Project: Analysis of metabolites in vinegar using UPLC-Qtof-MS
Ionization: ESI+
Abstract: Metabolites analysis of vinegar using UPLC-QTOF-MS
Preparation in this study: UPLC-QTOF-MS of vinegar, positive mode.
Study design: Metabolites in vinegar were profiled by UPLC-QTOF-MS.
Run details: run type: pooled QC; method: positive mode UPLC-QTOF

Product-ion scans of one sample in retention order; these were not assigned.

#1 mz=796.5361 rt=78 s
{"productMz": [758.576,184.074],
 "RelativeIntensity": [100.0,11.8]}

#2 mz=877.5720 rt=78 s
{"productMz": [877.577,845.582,859.587,184.075,845.527,845.661,847.596],
 "RelativeIntensity": [100.0,42.7,14.2,5.0,4.9,4.3,2.2]}

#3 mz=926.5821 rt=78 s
{"productMz": [877.595,871.585,926.576,871.612,859.539,871.561,877.538,184.083],
 "RelativeIntensity": [100.0,63.6,59.0,21.2,21.1,17.0,10.6,3.9]}

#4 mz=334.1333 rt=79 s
{"productMz": [122.071,334.138,123.078,272.257,126.036,139.099,81.043,137.080,219.118,316.284],
 "RelativeIntensity": [100.0,42.8,30.1,26.2,18.9,16.0,15.6,12.6,8.3,6.7]}

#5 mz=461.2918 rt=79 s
{"productMz": [133.085,89.060,121.064,149.028,443.351,415.324,177.112,177.122,85.098,45.035],
 "RelativeIntensity": [100.0,64.3,36.3,35.3,34.8,33.6,22.0,16.5,11.4,5.5]}

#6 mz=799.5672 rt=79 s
{"productMz": [184.072,740.461,185.076,765.581],
 "RelativeIntensity": [100.0,17.7,13.3,9.0]}

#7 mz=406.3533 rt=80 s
{"productMz": [406.355,300.292,344.319,256.265,353.250,371.270,371.252,335.233,388.340,164.092],
 "RelativeIntensity": [100.0,35.1,13.2,5.3,4.0,2.1,1.8,1.3,1.2,1.1]}

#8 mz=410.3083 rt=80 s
{"productMz": [406.354,256.270,300.285,300.298,344.312,335.248,253.134,279.093,103.039,255.177],
 "RelativeIntensity": [100.0,23.1,22.2,17.6,16.9,9.8,8.5,7.1,7.1,6.8]}

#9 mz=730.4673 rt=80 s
{"productMz": [184.072,730.465,718.560,589.533,718.586,718.469,577.534,339.291],
 "RelativeIntensity": [100.0,19.9,7.1,4.3,3.8,3.8,3.4,3.3]}

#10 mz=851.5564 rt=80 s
{"productMz": [851.547,778.546,833.566,778.579,719.471,184.073,577.514,578.524,794.544,578.492],
 "RelativeIntensity": [100.0,88.3,41.2,31.9,30.6,29.1,17.2,13.7,12.1,10.3]}

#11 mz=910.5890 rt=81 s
{"productMz": [732.567,910.585,855.590,184.072,892.573,892.604,866.612,892.646,714.498,893.580],
 "RelativeIntensity": [100.0,66.0,19.4,19.2,14.0,7.0,5.7,4.7,4.2,3.5]}

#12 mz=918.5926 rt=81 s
{"productMz": [855.582,184.072,910.593,910.557,910.611],
 "RelativeIntensity": [100.0,89.4,88.4,29.5,29.5]}

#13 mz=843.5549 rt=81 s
{"productMz": [843.545,184.073,786.610,825.485,825.607,185.076,809.592,770.521],
 "RelativeIntensity": [100.0,75.9,56.3,33.0,33.0,31.2,24.5,23.9]}

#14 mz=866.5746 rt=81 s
{"productMz": [843.610,184.070,843.665,683.410,809.590,781.561,843.504,808.563,807.413,843.560],
 "RelativeIntensity": [100.0,46.7,38.9,30.0,27.2,26.7,22.2,21.8,10.9,5.6]}

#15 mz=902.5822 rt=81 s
{"productMz": [866.612,804.553,847.613,847.566,603.534,184.075,866.480,804.583,866.578,847.591],
 "RelativeIntensity": [100.0,60.6,59.4,33.9,33.4,29.0,22.9,19.3,11.4,8.5]}

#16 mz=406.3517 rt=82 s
{"productMz": [406.358,300.292,344.319,256.265,371.262,353.249,335.237],
 "RelativeIntensity": [100.0,27.9,13.9,3.7,1.8,1.8,1.0]}

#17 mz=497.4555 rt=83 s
{"productMz": [406.351,300.293,344.324,353.246,336.059],
 "RelativeIntensity": [100.0,36.3,21.5,6.7,3.3]}

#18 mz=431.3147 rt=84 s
{"productMz": [395.296,413.311,367.312,377.291,431.318,97.064,177.127,367.287,269.185,237.188],
 "RelativeIntensity": [100.0,45.4,42.8,31.2,30.5,17.9,15.8,12.0,11.5,8.6]}

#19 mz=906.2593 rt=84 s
{"productMz": [906.258,429.087,808.597,605.546,575.500,889.597,716.574,808.552,184.072,355.072],
 "RelativeIntensity": [100.0,97.5,47.2,44.9,41.2,36.3,20.8,18.9,18.8,17.7]}

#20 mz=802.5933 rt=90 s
{"productMz": [184.073,743.459,784.594,619.467,619.494,743.500,185.075,228.078,784.505,633.520],
 "RelativeIntensity": [100.0,69.9,45.0,16.8,16.8,14.1,10.6,5.5,4.4,3.9]}

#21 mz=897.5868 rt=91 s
{"productMz": [897.580,802.623,879.581,802.523,802.582,784.585,879.605,802.549,743.475,184.074],
 "RelativeIntensity": [100.0,59.9,59.1,49.4,44.1,36.6,29.5,28.2,27.1,25.3]}

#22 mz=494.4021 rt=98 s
{"productMz": [494.407,344.319,388.338,441.336,332.048,423.338,423.319,126.128,459.339,300.302],
 "RelativeIntensity": [100.0,13.8,10.5,10.2,5.7,5.4,4.1,2.1,1.6,1.3]}

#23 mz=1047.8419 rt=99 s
{"productMz": [756.562,758.578,184.074],
 "RelativeIntensity": [100.0,31.5,13.2]}

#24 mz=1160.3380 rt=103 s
{"productMz": [780.563,781.563,782.567,1160.336,525.302,804.550,796.553,782.602,783.592,759.579],
 "RelativeIntensity": [100.0,75.5,41.0,21.0,10.6,8.8,8.7,8.6,7.2,5.7]}

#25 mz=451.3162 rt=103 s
{"productMz": [355.268,337.255,61.039,373.278,319.245,313.211],
 "RelativeIntensity": [100.0,39.3,33.6,27.0,7.9,4.3]}

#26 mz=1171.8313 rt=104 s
{"productMz": [780.558,781.562,836.567,804.555,806.567,782.546,805.555,836.633,782.581,778.539],
 "RelativeIntensity": [100.0,68.0,56.1,35.1,15.9,13.8,12.5,10.1,8.7,6.9]}

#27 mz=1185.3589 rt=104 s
{"productMz": [796.542,780.554,804.554,808.592,737.457,1185.349,807.580,805.579,796.628,806.556],
 "RelativeIntensity": [100.0,23.7,23.0,18.2,10.6,7.4,7.3,6.9,6.9,5.3]}

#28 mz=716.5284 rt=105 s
{"productMz": [575.507,184.074],
 "RelativeIntensity": [100.0,26.1]}

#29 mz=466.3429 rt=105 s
{"productMz": [413.309,395.291,377.288],
 "RelativeIntensity": [100.0,25.7,3.6]}

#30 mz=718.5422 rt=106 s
{"productMz": [184.073,577.524,576.501,575.507],
 "RelativeIntensity": [100.0,77.1,9.7,3.3]}

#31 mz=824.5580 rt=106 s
{"productMz": [806.572,765.485,184.073,718.573,718.542,577.517],
 "RelativeIntensity": [100.0,50.2,30.3,8.8,5.5,4.9]}

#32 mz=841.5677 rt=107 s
{"productMz": [752.513,841.560,693.446,823.582,184.070,783.581,184.080],
 "RelativeIntensity": [100.0,44.9,26.4,23.5,13.0,10.2,3.7]}

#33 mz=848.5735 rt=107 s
{"productMz": [841.594,830.595,575.528,841.560,821.490,841.659,789.508,262.045,184.077,577.524],
 "RelativeIntensity": [100.0,75.7,70.9,42.9,42.3,38.1,36.9,26.6,20.0,7.9]}

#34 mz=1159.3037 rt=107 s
{"productMz": [780.557,781.551,848.589,781.577,848.525,758.569,848.543,821.469,767.537,779.578],
 "RelativeIntensity": [100.0,31.9,16.6,15.1,14.8,12.2,8.3,5.5,5.3,3.5]}

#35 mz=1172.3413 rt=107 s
{"productMz": [782.567,780.560,781.558,804.558,806.584,780.525,805.555,780.599,1170.837,809.560],
 "RelativeIntensity": [100.0,86.3,71.2,41.5,30.3,14.5,14.0,11.6,10.8,8.4]}

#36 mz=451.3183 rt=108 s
{"productMz": [355.266,61.039,337.255,373.276,285.228,227.177,319.241],
 "RelativeIntensity": [100.0,41.1,33.6,24.4,5.1,4.8,3.3]}

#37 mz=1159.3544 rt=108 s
{"productMz": [780.560,781.569,779.545,782.555,778.562],
 "RelativeIntensity": [100.0,38.1,17.4,13.6,8.7]}

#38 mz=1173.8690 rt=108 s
{"productMz": [780.554,781.555,782.558,807.574,782.592,783.568,808.603,1170.841,804.569,780.586],
 "RelativeIntensity": [100.0,60.7,56.5,51.7,50.9,49.5,41.7,34.6,31.5,22.6]}

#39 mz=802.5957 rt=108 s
{"productMz": [784.594,184.074,575.503,743.453,716.561,743.492,619.473],
 "RelativeIntensity": [100.0,28.7,17.7,9.9,7.3,6.8,4.7]}

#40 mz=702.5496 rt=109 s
{"productMz": [184.073,561.489,561.525,702.559,341.007,339.293,147.060,281.289,396.325],
 "RelativeIntensity": [100.0,60.8,42.8,27.7,15.8,12.2,10.4,6.4,5.7]}

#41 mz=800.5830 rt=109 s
{"productMz": [800.594,788.615,782.572,184.073],
 "RelativeIntensity": [100.0,62.9,23.9,17.0]}

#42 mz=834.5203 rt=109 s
{"productMz": [800.598,184.072,782.571,689.499,775.495,262.054,649.469,678.459,565.382,816.618],
 "RelativeIntensity": [100.0,54.0,26.5,22.8,13.6,13.4,8.3,7.4,7.1,6.2]}

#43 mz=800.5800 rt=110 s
{"productMz": [782.575,184.073,706.539],
 "RelativeIntensity": [100.0,51.0,4.1]}

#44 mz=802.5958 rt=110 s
{"productMz": [802.586,784.592,184.074,800.590,743.469,782.577,619.461],
 "RelativeIntensity": [100.0,61.2,17.4,12.4,4.7,3.7,2.0]}

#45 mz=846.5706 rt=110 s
{"productMz": [846.581,704.525,184.072,704.556,829.564,791.574,704.505,828.519,819.457,674.435],
 "RelativeIntensity": [100.0,75.4,49.8,28.3,21.9,14.3,9.4,8.8,8.7,7.9]}

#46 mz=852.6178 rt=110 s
{"productMz": [834.602,820.477,847.613,847.492,184.072,834.531,834.640,793.494,579.552,579.512],
 "RelativeIntensity": [100.0,52.7,50.4,47.2,46.9,37.5,25.0,24.4,23.4,20.8]}

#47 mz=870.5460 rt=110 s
{"productMz": [852.680,852.549,852.606,820.487,852.461,853.547,834.628,184.071,710.432,820.533],
 "RelativeIntensity": [100.0,70.8,66.7,40.9,33.3,25.0,24.7,23.2,22.8,16.4]}

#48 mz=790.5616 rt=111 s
{"productMz": [184.073,772.553,756.558,720.570,754.535,720.537,185.074,649.535,537.346,731.515],
 "RelativeIntensity": [100.0,62.9,53.4,10.5,8.4,6.3,5.2,4.8,4.3,3.6]}

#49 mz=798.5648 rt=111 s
{"productMz": [798.568,780.561,184.073,739.466,790.591,772.554],
 "RelativeIntensity": [100.0,56.5,19.3,4.9,2.5,1.7]}

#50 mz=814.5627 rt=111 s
{"productMz": [814.573,184.073,780.559,798.570,796.557,778.550,739.479,726.467,796.626,755.501],
 "RelativeIntensity": [100.0,22.9,16.9,13.3,12.7,1.8,1.3,1.0,1.0,0.8]}

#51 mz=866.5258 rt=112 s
{"productMz": [866.529,781.560,840.576,822.560,184.073,840.615,840.656,848.572,750.481,768.552],
 "RelativeIntensity": [100.0,45.1,14.2,7.0,6.4,6.1,6.1,5.6,4.8,4.4]}

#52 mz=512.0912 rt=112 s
{"productMz": [336.063,512.097,334.064,208.053,313.059,133.090,510.076,510.102,356.058],
 "RelativeIntensity": [100.0,24.7,18.4,8.7,6.8,4.4,3.7,3.7,3.1]}

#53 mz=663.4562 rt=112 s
{"productMz": [663.458,607.392,551.338,495.271,607.421,184.072,607.362,591.380,608.417,133.087],
 "RelativeIntensity": [100.0,68.6,59.9,21.9,17.2,9.4,8.6,5.6,2.9,2.7]}

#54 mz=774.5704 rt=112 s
{"productMz": [756.560,184.073,429.089,772.148,185.079],
 "RelativeIntensity": [100.0,80.0,5.7,4.6,4.5]}

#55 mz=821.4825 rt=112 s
{"productMz": [774.579,756.550,821.479,184.071,803.523],
 "RelativeIntensity": [100.0,21.0,7.7,5.5,3.1]}

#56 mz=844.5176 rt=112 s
{"productMz": [821.529,821.470,184.073,826.593,699.436,785.456,821.631,786.570],
 "RelativeIntensity": [100.0,39.5,34.9,26.4,24.3,20.6,15.8,5.1]}

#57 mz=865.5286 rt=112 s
{"productMz": [780.564,780.519,865.522,844.508,844.583,844.627,184.071,844.482,844.565,844.657],
 "RelativeIntensity": [100.0,36.2,35.7,35.4,26.5,26.5,10.3,8.8,8.8,8.8]}

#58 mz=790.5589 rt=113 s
{"productMz": [788.606,790.571,184.073,788.564,756.554,772.553],
 "RelativeIntensity": [100.0,51.3,34.5,30.9,17.3,17.0]}

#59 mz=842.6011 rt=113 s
{"productMz": [842.591,790.558,772.550,790.631,790.587,184.071,756.556,824.621,824.592,756.590],
 "RelativeIntensity": [100.0,76.7,38.2,37.8,32.4,30.5,23.0,11.6,6.2,4.5]}

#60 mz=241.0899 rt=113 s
{"productMz": [110.032,223.980,67.016,125.105,151.083,91.055,152.046,208.035,194.071,107.058],
 "RelativeIntensity": [100.0,17.5,13.4,12.2,11.5,8.9,7.7,6.7,6.5,6.4]}

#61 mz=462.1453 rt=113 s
{"productMz": [282.280,341.019,426.323,324.288,408.309,444.342,252.267,444.319,306.280,429.095],
 "RelativeIntensity": [100.0,65.1,54.4,20.8,18.7,15.6,15.4,14.6,14.6,11.5]}

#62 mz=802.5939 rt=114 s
{"productMz": [784.590,802.593,184.072,743.455],
 "RelativeIntensity": [100.0,72.6,16.5,4.2]}

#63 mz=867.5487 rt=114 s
{"productMz": [858.642,858.583,858.563,782.583,184.081],
 "RelativeIntensity": [100.0,84.6,46.1,44.0,39.2]}

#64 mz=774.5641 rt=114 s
{"productMz": [756.560,184.074],
 "RelativeIntensity": [100.0,43.2]}

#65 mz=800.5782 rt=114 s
{"productMz": [782.575,774.579,184.073,756.557],
 "RelativeIntensity": [100.0,45.6,37.2,18.7]}

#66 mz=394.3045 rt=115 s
{"productMz": [132.075,307.245,353.245,371.261,133.097,335.250,90.057,335.236,279.098,325.262],
 "RelativeIntensity": [100.0,46.2,34.7,25.4,21.3,19.3,15.0,14.5,13.2,9.5]}

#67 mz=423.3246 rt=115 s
{"productMz": [423.324,381.278,233.152,132.080,199.153,189.164,185.132,159.114,145.107,133.103],
 "RelativeIntensity": [100.0,24.5,19.2,14.4,13.3,12.9,12.8,11.9,11.3,10.9]}

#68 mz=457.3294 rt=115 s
{"productMz": [141.067,457.326,439.322,421.318,289.221,439.155,386.317,313.212,271.205,136.063],
 "RelativeIntensity": [100.0,43.8,34.0,26.1,18.0,14.8,13.9,7.5,7.0,4.9]}

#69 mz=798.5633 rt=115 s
{"productMz": [780.566,184.073],
 "RelativeIntensity": [100.0,28.8]}

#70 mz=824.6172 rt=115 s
{"productMz": [780.562,798.572,806.581,184.073,765.489,798.628,765.521,798.666],
 "RelativeIntensity": [100.0,94.6,73.6,37.6,19.2,5.5,3.6,3.4]}

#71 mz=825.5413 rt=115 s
{"productMz": [807.573,806.579,184.073,765.494,766.518,806.537,765.517,185.076,766.470],
 "RelativeIntensity": [100.0,32.8,22.2,20.6,12.0,9.6,5.3,4.6,4.0]}

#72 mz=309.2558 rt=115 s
{"productMz": [142.071,141.069,136.059,137.059,227.178,109.064,201.168,142.041,95.089,79.055],
 "RelativeIntensity": [100.0,67.8,17.2,6.7,6.2,6.0,5.8,4.9,4.8,4.4]}

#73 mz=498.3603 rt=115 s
{"productMz": [108.055,103.039,413.307,89.058,413.269,221.153,341.180,133.084,175.098,336.038],
 "RelativeIntensity": [100.0,73.5,72.1,44.6,42.1,39.5,32.8,30.7,27.4,24.4]}

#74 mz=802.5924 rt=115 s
{"productMz": [784.593,802.603,184.073,800.584,782.565,782.593],
 "RelativeIntensity": [100.0,77.1,23.0,22.7,15.2,11.7]}

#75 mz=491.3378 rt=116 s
{"productMz": [355.264,309.261,337.252,215.176,145.102,310.264,201.160,319.242,309.286,199.143],
 "RelativeIntensity": [100.0,76.3,49.3,26.3,15.8,9.7,7.8,7.4,7.3,5.8]}

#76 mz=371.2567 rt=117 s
{"productMz": [371.262,129.053,111.043,211.142,71.085,256.255,310.309,181.103,101.056,169.099],
 "RelativeIntensity": [100.0,82.5,82.0,52.8,52.5,41.5,36.6,34.9,31.3,27.0]}

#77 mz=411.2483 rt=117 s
{"productMz": [358.274,147.072,369.140,130.048,340.254,167.080,202.164,356.280,327.076,101.075],
 "RelativeIntensity": [100.0,53.4,50.7,37.6,32.5,22.8,18.8,16.6,15.9,13.3]}

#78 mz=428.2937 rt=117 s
{"productMz": [411.252,254.172,393.277,109.065,69.070],
 "RelativeIntensity": [100.0,23.6,19.6,5.1,4.1]}

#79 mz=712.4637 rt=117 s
{"productMz": [591.351,133.087,497.367,641.395,184.072,608.390,479.349,712.460,608.416,608.256],
 "RelativeIntensity": [100.0,41.2,38.6,38.4,38.2,37.4,28.4,23.1,21.4,16.0]}

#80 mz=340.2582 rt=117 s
{"productMz": [227.175,322.245,136.066,296.227,337.258,261.129,123.083,209.164,209.128,161.091],
 "RelativeIntensity": [100.0,71.4,61.9,60.9,48.7,42.9,39.2,25.6,25.6,22.5]}

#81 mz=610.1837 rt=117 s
{"productMz": [355.072,610.188,221.083,281.052,371.104,591.363,489.056,415.040,577.129,400.976],
 "RelativeIntensity": [100.0,15.0,13.4,12.8,7.4,4.8,4.5,4.4,3.5,3.4]}

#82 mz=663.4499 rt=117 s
{"productMz": [355.069,607.386,663.448,607.415,610.196,593.347,551.334,281.048,184.074,610.141],
 "RelativeIntensity": [100.0,49.6,36.1,36.1,33.1,29.7,25.8,16.4,9.9,6.0]}

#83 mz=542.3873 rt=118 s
{"productMz": [336.055,385.205,103.040,191.088,147.065,133.086,131.065,339.206,251.151,89.060],
 "RelativeIntensity": [100.0,35.9,31.5,13.2,10.6,9.2,9.1,8.8,7.6,7.5]}

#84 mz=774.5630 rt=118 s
{"productMz": [756.559,184.073],
 "RelativeIntensity": [100.0,27.8]}

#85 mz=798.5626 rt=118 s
{"productMz": [780.561,756.559,184.073,774.580],
 "RelativeIntensity": [100.0,27.7,26.5,18.3]}

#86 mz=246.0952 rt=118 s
{"productMz": [84.080,228.123,156.102,126.091,168.102,124.074,110.094,200.129,161.078,230.249],
 "RelativeIntensity": [100.0,49.7,23.4,17.2,7.1,6.1,5.3,4.8,4.3,4.1]}

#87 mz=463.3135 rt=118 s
{"productMz": [342.016,445.340,397.310,282.279,411.253,427.331,283.275,283.292,445.327,415.325],
 "RelativeIntensity": [100.0,80.3,59.9,57.2,52.8,49.7,43.8,30.3,25.4,24.5]}

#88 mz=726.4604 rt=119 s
{"productMz": [726.464,704.495,704.547,337.281,184.073,585.510,704.445,704.367,388.261,446.307],
 "RelativeIntensity": [100.0,58.7,37.8,30.7,28.7,11.9,10.4,10.4,9.7,8.3]}

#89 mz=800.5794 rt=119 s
{"productMz": [782.574,800.590,184.073],
 "RelativeIntensity": [100.0,86.7,27.1]}

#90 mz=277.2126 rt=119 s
{"productMz": [189.094,202.101,226.099,213.126,165.094,231.140,153.095,217.122,215.105,93.069],
 "RelativeIntensity": [100.0,31.0,29.2,28.3,28.0,22.1,15.0,14.3,14.2,14.0]}

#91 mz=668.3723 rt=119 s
{"productMz": [635.383,652.433,184.073,652.381,650.377,86.096,177.107],
 "RelativeIntensity": [100.0,57.0,50.4,19.0,19.0,13.8,6.6]}

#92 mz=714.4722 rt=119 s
{"productMz": [714.480,184.074,573.500,690.473,690.448,573.472,661.416,86.096],
 "RelativeIntensity": [100.0,28.4,27.1,19.0,18.2,9.0,4.9,2.3]}

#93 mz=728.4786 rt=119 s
{"productMz": [728.480,714.464,184.073,392.292,337.283,448.316,573.482,587.514,669.416],
 "RelativeIntensity": [100.0,71.3,71.2,40.4,37.9,18.0,11.6,8.8,6.3]}

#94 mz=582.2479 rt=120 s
{"productMz": [537.301],
 "RelativeIntensity": [100.0]}

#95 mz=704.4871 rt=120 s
{"productMz": [184.072,690.463,690.498,686.378],
 "RelativeIntensity": [100.0,45.9,16.5,4.7]}

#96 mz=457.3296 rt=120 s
{"productMz": [457.327,439.319,289.213,187.148,404.328,151.110,109.100,439.345,285.189,177.128],
 "RelativeIntensity": [100.0,55.5,50.3,32.0,25.1,17.2,16.3,13.1,10.5,8.3]}

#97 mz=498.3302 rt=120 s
{"productMz": [413.272,108.054,336.061,159.116,133.085,111.056,89.062,81.045,435.234,435.254],
 "RelativeIntensity": [100.0,87.2,43.1,10.8,7.4,6.8,6.1,4.8,4.5,4.5]}

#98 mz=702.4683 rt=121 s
{"productMz": [702.475,336.063,184.074,561.532,561.516,512.107,140.028],
 "RelativeIntensity": [100.0,56.8,34.5,14.8,4.9,4.7,3.3]}

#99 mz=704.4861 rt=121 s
{"productMz": [704.492,184.072,702.466],
 "RelativeIntensity": [100.0,35.2,20.5]}

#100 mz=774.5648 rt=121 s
{"productMz": [756.563,184.074],
 "RelativeIntensity": [100.0,26.1]}

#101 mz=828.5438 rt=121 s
{"productMz": [756.563,774.576,184.073,810.542,769.477,810.604],
 "RelativeIntensity": [100.0,48.9,12.1,4.3,3.9,3.6]}

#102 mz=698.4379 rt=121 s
{"productMz": [184.070,221.087,639.366,308.169,147.073,412.281],
 "RelativeIntensity": [100.0,49.0,31.7,27.5,11.4,6.4]}

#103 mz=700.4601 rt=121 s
{"productMz": [700.459,184.072,337.276,364.267,698.447,559.506,641.381,221.091,559.550,517.388],
 "RelativeIntensity": [100.0,23.9,19.3,16.1,12.1,9.7,6.9,4.1,3.2,3.1]}

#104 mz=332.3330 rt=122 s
{"productMz": [332.335,91.054,240.273,58.064,278.231,95.085,232.209,109.104,139.114,67.052],
 "RelativeIntensity": [100.0,60.4,55.8,11.5,5.7,3.0,2.9,2.8,2.3,2.2]}

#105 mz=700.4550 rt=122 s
{"productMz": [670.381,337.280,184.075,641.394,517.381,364.285,364.260],
 "RelativeIntensity": [100.0,55.2,53.4,21.7,13.0,10.9,8.2]}

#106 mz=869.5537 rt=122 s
{"productMz": [575.503,869.543,851.574,716.484,184.074,814.558,575.528,716.524,716.552,851.479],
 "RelativeIntensity": [100.0,71.4,60.8,41.8,31.8,19.8,18.7,18.6,18.6,10.1]}

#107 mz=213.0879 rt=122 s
{"productMz": [136.040,108.046,150.056,160.046,94.060,80.047,132.047,122.061,82.067,110.065],
 "RelativeIntensity": [100.0,74.1,43.7,42.8,34.6,30.3,24.6,21.7,19.4,18.7]}

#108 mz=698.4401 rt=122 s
{"productMz": [698.448,678.469,184.073,335.261,295.094],
 "RelativeIntensity": [100.0,84.8,50.2,12.2,3.4]}

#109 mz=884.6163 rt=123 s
{"productMz": [884.622,818.604,800.574,184.072,867.542],
 "RelativeIntensity": [100.0,75.9,16.5,12.2,2.6]}

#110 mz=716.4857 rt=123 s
{"productMz": [575.504,716.483,184.074,635.386,652.417,265.173,652.434,177.106,177.124,635.406],
 "RelativeIntensity": [100.0,85.0,60.0,34.7,20.9,6.1,5.7,5.0,4.5,3.8]}

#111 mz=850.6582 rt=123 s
{"productMz": [850.667,184.075,575.504,577.520,716.490,716.528,832.435,832.597,716.457,716.570],
 "RelativeIntensity": [100.0,17.8,15.4,14.7,12.5,12.5,6.7,6.7,6.3,6.3]}

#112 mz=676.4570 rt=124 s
{"productMz": [676.453,184.073,591.365,608.383,608.400,133.083,573.349,265.165,493.379,221.151],
 "RelativeIntensity": [100.0,49.1,26.4,5.5,4.8,3.5,3.1,3.0,2.9,2.3]}

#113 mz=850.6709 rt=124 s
{"productMz": [850.672,690.468,184.071,577.523,551.515,690.499,792.568,579.532],
 "RelativeIntensity": [100.0,26.6,20.1,10.5,8.5,4.0,1.7,1.5]}

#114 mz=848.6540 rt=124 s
{"productMz": [818.606,848.657,184.073,800.573,821.511,800.601,800.539],
 "RelativeIntensity": [100.0,68.2,17.7,11.2,7.2,5.1,3.0]}

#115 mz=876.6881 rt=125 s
{"productMz": [854.569,876.677,854.609,184.073,854.523,854.674,854.656,795.482,795.512,780.584],
 "RelativeIntensity": [100.0,60.5,27.4,12.9,7.5,5.8,5.8,4.5,3.3,3.3]}

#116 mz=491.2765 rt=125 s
{"productMz": [337.281,473.309,155.010,473.349,437.313,121.101,107.083,120.081,147.117],
 "RelativeIntensity": [100.0,46.2,21.5,17.3,16.7,8.8,8.2,4.4,3.2]}

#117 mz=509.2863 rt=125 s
{"productMz": [337.282,473.245,263.241,155.006,473.287,363.244,334.071,455.313,173.024,177.170],
 "RelativeIntensity": [100.0,14.6,13.1,12.5,11.7,10.2,9.8,8.6,5.3,3.6]}

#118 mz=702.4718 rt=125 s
{"productMz": [702.481,184.075,591.368,608.391,133.088,177.111,561.523,591.397,313.281,89.058],
 "RelativeIntensity": [100.0,37.8,17.4,12.0,8.5,6.1,4.7,4.1,2.4,2.3]}
